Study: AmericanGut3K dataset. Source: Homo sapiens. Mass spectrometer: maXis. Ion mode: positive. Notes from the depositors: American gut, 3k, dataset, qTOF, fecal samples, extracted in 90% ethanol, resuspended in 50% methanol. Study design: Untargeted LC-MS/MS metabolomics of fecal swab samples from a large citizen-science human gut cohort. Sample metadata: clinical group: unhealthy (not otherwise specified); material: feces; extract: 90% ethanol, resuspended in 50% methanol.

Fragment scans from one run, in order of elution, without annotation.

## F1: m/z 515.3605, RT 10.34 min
mz|I(rel)
83.0654|0.11
84.0832|0.08
170.0341|0.07
176.0468|0.05
177.0061|0.04
179.0407|0.06
231.0994|0.04
256.2693|0.04
283.2765|0.05
306.9801|0.07
307.1342|0.10
327.2235|0.08
332.9240|0.04
343.2274|0.05
345.1652|0.05
348.9180|0.04
381.2386|0.06
420.8994|0.06
428.2649|0.07
430.9904|0.04
449.2019|0.07
469.2999|0.06
476.9829|0.05
479.3300|0.06
512.8358|0.04
513.3027|0.11
513.3913|0.04
513.5298|0.13
515.3587|1.00

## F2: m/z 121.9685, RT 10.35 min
mz|I(rel)
103.9547|0.04
121.9657|1.00

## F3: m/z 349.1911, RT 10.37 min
mz|I(rel)
87.9759|0.58
93.0698|0.48
150.0631|0.40
151.0990|0.61
207.0985|0.47
210.0972|0.32
223.2335|0.35
224.9727|0.27
227.2043|0.27
281.1031|0.35
283.1824|0.27
291.1533|0.44
308.2343|0.40
310.3392|0.45
331.0337|0.29
333.1980|0.35
347.1614|1.00
347.2505|0.29

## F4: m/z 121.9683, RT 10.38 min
mz|I(rel)
95.0607|0.02
108.0654|0.02
121.9653|1.00

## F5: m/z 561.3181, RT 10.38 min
mz|I(rel)
90.9757|0.03
124.0880|0.03
132.9868|0.05
165.0154|0.04
191.0168|0.05
215.0869|0.05
226.9468|0.04
239.9809|0.03
245.2203|0.05
247.0334|0.04
282.2738|0.09
310.2980|0.04
327.8842|0.04
390.9642|0.05
393.0631|0.04
423.1405|0.03
425.9923|0.03
457.2802|0.05
458.2701|0.04
479.3356|0.04
493.0073|0.03
495.2958|0.03
502.9916|0.06
515.2594|0.04
515.3149|0.13
517.3452|0.04
520.0101|0.05
559.0125|0.04
559.1724|0.04
559.2916|0.05
559.3847|1.00
559.5107|0.49

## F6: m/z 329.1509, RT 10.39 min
mz|I(rel)
90.9770|1.00
159.9699|0.15
166.1178|0.18
190.9439|0.12
207.0943|0.14
207.1269|0.11
215.1353|0.13
239.1096|0.20
240.2696|0.14
280.9778|0.18
283.1421|0.14
286.9892|0.16
303.1364|0.11
310.1565|0.20
327.1079|0.22
327.1570|0.12
327.2249|0.14

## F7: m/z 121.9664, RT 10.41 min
mz|I(rel)
80.9396|0.02
94.0634|0.02
98.9493|0.02
105.0701|0.02
121.9662|1.00

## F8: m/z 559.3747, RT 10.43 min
mz|I(rel)
87.0410|0.05
88.0466|0.08
90.9742|0.06
98.9809|0.08
124.0856|0.06
125.0708|0.06
126.0679|0.09
157.1248|0.06
212.0452|0.07
216.9229|0.10
226.9585|0.07
230.9904|0.07
239.9789|0.06
256.2781|0.06
284.2884|0.05
320.8803|0.06
327.2371|0.06
374.0791|0.05
400.9830|0.10
422.0474|0.05
423.0085|0.06
426.1280|0.07
443.3161|0.10
457.2760|0.09
458.0970|0.06
494.3420|0.07
515.3112|0.07
516.3234|0.05
516.9756|0.05
556.3965|0.13
556.5554|0.09
557.2379|0.06
557.3630|0.11
557.4061|0.05
557.4883|0.05
559.3750|1.00

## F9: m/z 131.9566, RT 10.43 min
mz|I(rel)
86.0953|0.17
121.9650|1.00

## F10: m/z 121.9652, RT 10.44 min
mz|I(rel)
80.0488|0.02
82.0492|0.02
83.0604|0.02
121.9661|1.00

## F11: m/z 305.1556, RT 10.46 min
mz|I(rel)
90.9754|0.06
91.0540|0.26
104.0076|0.18
150.0870|0.07
168.0222|0.06
170.0274|0.14
190.0169|0.12
191.0111|0.06
212.2356|0.21
227.1372|0.12
239.0887|0.07
258.0011|0.06
259.0174|0.07
261.1224|0.06
289.1277|0.05
303.1436|0.13
305.1541|1.00

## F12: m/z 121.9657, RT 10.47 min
mz|I(rel)
103.9563|0.04
121.9655|1.00

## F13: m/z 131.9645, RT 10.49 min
mz|I(rel)
86.0963|0.21
121.9645|1.00

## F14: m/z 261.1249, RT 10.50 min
mz|I(rel)
125.0331|0.41
163.0845|0.59
192.1820|0.49
203.1163|0.54
215.9923|0.54
218.1291|0.44
248.1169|1.00

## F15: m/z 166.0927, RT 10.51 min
mz|I(rel)
83.0588|0.04
84.0419|0.15
124.0860|1.00
124.9607|0.06
125.0707|0.12
126.0910|0.05
148.0869|0.14
149.0776|0.03
